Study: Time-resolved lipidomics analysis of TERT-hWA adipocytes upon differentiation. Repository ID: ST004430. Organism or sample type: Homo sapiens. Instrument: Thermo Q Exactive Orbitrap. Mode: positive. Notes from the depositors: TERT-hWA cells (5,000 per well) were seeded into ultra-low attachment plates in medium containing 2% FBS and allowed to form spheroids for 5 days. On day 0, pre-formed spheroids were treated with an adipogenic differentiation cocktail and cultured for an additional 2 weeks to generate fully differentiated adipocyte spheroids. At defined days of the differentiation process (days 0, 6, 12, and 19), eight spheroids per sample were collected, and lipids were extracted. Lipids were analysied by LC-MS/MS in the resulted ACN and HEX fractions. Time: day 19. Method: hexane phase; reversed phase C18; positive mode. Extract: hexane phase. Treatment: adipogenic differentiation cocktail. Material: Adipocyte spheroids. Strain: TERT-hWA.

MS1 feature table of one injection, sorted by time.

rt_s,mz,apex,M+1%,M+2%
181,604.4427,1.7e5,37,-
181,386.2906,8.6e4,-,-
181,392.3374,8.5e4,-,-
181,571.4616,6.3e4,-,-
181,544.3852,5.7e4,-,-
181,356.3889,4.7e4,-,-
181,414.8682,4.1e4,-,-
181,344.3161,2.5e4,-,-
181,306.2641,1.8e4,-,-
181,348.2749,1.5e4,-,-
183,323.2218,9.9e4,-,-
183,465.1281,4.1e4,-,-
186,466.3746,8.6e4,-,-
186,500.3590,7.0e4,-,-
186,407.3357,2.7e4,-,-
189,560.4166,2.8e5,34,-
189,485.1132,4.4e4,-,-
189,371.1017,3.2e4,-,-
189,746.5630,2.3e4,-,-
191,480.1579,2.7e5,36,22
191,463.1312,2.1e5,34,-
191,363.3107,1.4e5,-,-
191,320.2798,1.3e5,-,-
191,348.3111,9.8e4,-,-
191,530.3695,6.8e4,-,-
191,329.2452,6.5e4,-,-
191,303.2533,4.0e4,-,-
191,445.1207,3.4e4,-,-
191,297.0827,3.3e4,-,-
191,336.2906,2.8e4,-,-
191,283.1756,1.8e4,-,-
191,287.2007,1.6e4,-,-
194,334.3317,1.6e5,22,-
194,422.3482,8.8e4,-,-
194,702.5369,3.7e4,-,-
194,299.3505,2.2e4,-,-
194,273.2211,2.2e4,-,-
194,416.8649,1.6e4,-,-
197,319.2846,2.8e5,18,-
197,365.3459,9.6e4,-,-
197,456.3327,9.5e4,-,-
197,341.2668,3.3e4,-,-
197,659.5139,2.6e4,-,-
197,401.4106,2.2e4,-,-
197,391.3420,1.7e4,-,-
197,283.1492,1.7e4,-,-
197,371.3163,1.6e4,-,-
197,348.1405,1.6e4,-,-
199,356.3163,2.4e4,-,-
199,432.3692,1.8e4,-,-
199,290.2773,1.8e4,-,-
199,352.2484,1.7e4,-,-
202,285.3348,2.7e4,-,-
205,412.3064,9.0e4,-,-
205,452.3375,6.4e4,-,-
205,418.3171,2.9e4,-,-
205,419.3168,1.9e4,-,-
207,420.3326,1.6e5,-,-
207,378.3219,1.0e5,-,-
207,500.3955,7.2e4,-,-
207,466.4109,3.6e4,-,-
207,404.8391,2.6e4,-,-
207,307.3039,2.5e4,-,-
207,269.1750,1.9e4,-,-
207,360.2087,1.7e4,-,-
210,356.9098,6.9e4,-,-
210,432.2813,1.9e4,-,-
210,378.3352,1.7e4,-,-
213,450.3219,6.2e4,-,-
213,394.2594,1.5e4,-,-
215,332.2799,2.7e5,-,-
215,337.2353,1.7e5,-,-
215,456.2304,8.6e4,30,-
215,576.8452,1.5e4,-,-
215,537.1670,1.4e4,-,-
218,456.3689,8.9e4,-,-
218,380.2799,6.3e4,-,-
218,368.2801,6.0e4,-,-
218,335.2217,5.2e4,-,-
218,396.3114,4.6e4,-,-
218,329.3611,2.3e4,-,-
218,422.7699,1.5e4,-,-
218,364.8506,1.4e4,-,-
221,422.3847,8.0e4,28,-
221,334.2954,3.7e4,-,-
221,362.3268,2.6e4,-,-
221,368.2651,1.8e4,-,-
223,476.3173,1.1e5,-,-
223,654.3327,4.7e4,-,-
223,760.5789,3.0e4,-,-
223,406.3526,2.0e4,-,-
223,350.2177,1.6e4,-,-
226,335.2560,1.5e4,-,-
229,682.3641,6.2e4,47,-
229,716.5530,4.4e4,-,-
229,282.1915,1.9e4,-,-
231,672.5263,7.2e4,-,-
231,528.7715,2.2e4,-,-
231,453.3415,2.2e4,-,-
231,390.7991,2.0e4,-,-
231,340.2121,1.9e4,-,-
231,342.3370,1.8e4,-,-
231,405.2646,1.7e4,-,-
234,384.3112,2.5e5,30,-
234,446.3479,1.6e5,-,-
234,460.3636,1.5e5,-,-
234,288.9222,1.4e5,-,-
234,412.3425,9.8e4,-,-
234,474.3789,6.7e4,-,-
234,259.2058,5.2e4,-,-
234,536.1662,4.1e4,-,-
234,429.2620,3.7e4,-,-
234,550.8438,3.2e4,-,-
234,352.2333,2.5e4,-,-
234,304.1758,2.4e4,-,-
234,266.8498,2.3e4,-,-
234,324.2020,2.2e4,-,-
234,300.1808,2.2e4,-,-
234,338.2179,2.1e4,-,-
234,375.8446,2.0e4,-,-
234,283.8400,1.9e4,-,-
234,354.8218,1.9e4,-,-
237,628.5002,1.3e5,33,-
237,304.8946,1.1e5,-,-
237,377.3266,4.9e4,-,-
237,320.2798,4.8e4,-,-
237,311.2947,2.9e4,-,-
237,324.8084,2.9e4,-,-
237,303.2319,2.9e4,-,-
237,566.8154,2.6e4,-,-
237,324.2748,2.4e4,-,-
237,346.0097,2.4e4,-,-
237,280.2485,2.4e4,-,-
237,256.8507,2.2e4,-,-
237,451.3256,2.2e4,-,-
237,365.8158,2.1e4,-,-
237,408.7810,2.1e4,-,-
237,251.0005,2.1e4,-,-
237,257.0999,1.6e4,-,-
237,441.7881,1.5e4,-,-
240,378.3582,1.3e5,23,-
240,362.8533,5.3e4,-,-
240,301.2934,2.7e4,-,-
240,261.2216,2.6e4,-,-
240,454.3296,2.0e4,-,-
240,293.2107,1.8e4,-,-
242,374.2693,2.9e5,29,-
242,402.3009,2.1e5,-,-
242,584.4738,2.0e5,31,-
242,466.3745,2.6e4,-,-
242,293.1735,1.9e4,-,-
245,369.3843,3.2e4,-,-
248,540.4478,2.8e5,29,-
248,349.2373,2.4e4,-,-
248,629.3707,2.1e4,-,-
248,368.2644,2.0e4,-,-
250,389.2090,1.5e5,27,-
250,384.2535,1.1e5,-,-
250,400.3790,1.9e4,-,-
253,356.3526,4.5e4,-,-
253,275.2374,2.6e4,-,-
253,623.4532,2.5e4,-,-
256,371.1016,1.1e5,25,-
256,537.1501,4.5e4,-,-
256,601.4405,3.7e4,-,-
256,372.3474,2.6e4,-,-
256,293.2886,1.9e4,-,-
256,283.1498,1.7e4,-,-
258,330.3005,5.7e4,-,-
258,335.2557,2.3e4,-,-
261,358.3319,8.6e4,25,-
261,579.4270,4.0e4,-,-
261,314.3055,2.7e4,-,-
264,557.4142,5.2e4,-,-
264,360.8504,2.7e4,-,-
264,432.8382,2.4e4,-,-
264,601.9420,2.1e4,-,-
266,436.3999,9.3e4,-,-
266,282.2794,8.5e4,-,-
266,308.2946,5.8e4,-,-
266,391.3416,5.2e4,-,-
266,430.8412,5.1e4,-,-
266,462.1470,2.5e4,-,-
266,278.2693,2.2e4,-,-
266,629.3704,2.0e4,-,-
266,552.7887,1.9e4,-,-
269,459.2664,2.5e5,32,-
269,476.2931,2.0e5,-,-
269,535.9027,3.6e4,-,-
269,579.9286,2.7e4,-,-
272,440.8698,6.2e4,-,-
272,557.9160,4.1e4,-,-
272,409.3143,2.9e4,-,-
272,401.4105,2.9e4,-,-
272,299.2583,2.5e4,-,-
272,314.2328,2.1e4,-,-
272,317.8857,1.9e4,-,-
274,392.3738,1.7e5,30,-
274,347.3158,9.6e4,-,-
274,498.2775,4.1e4,-,-
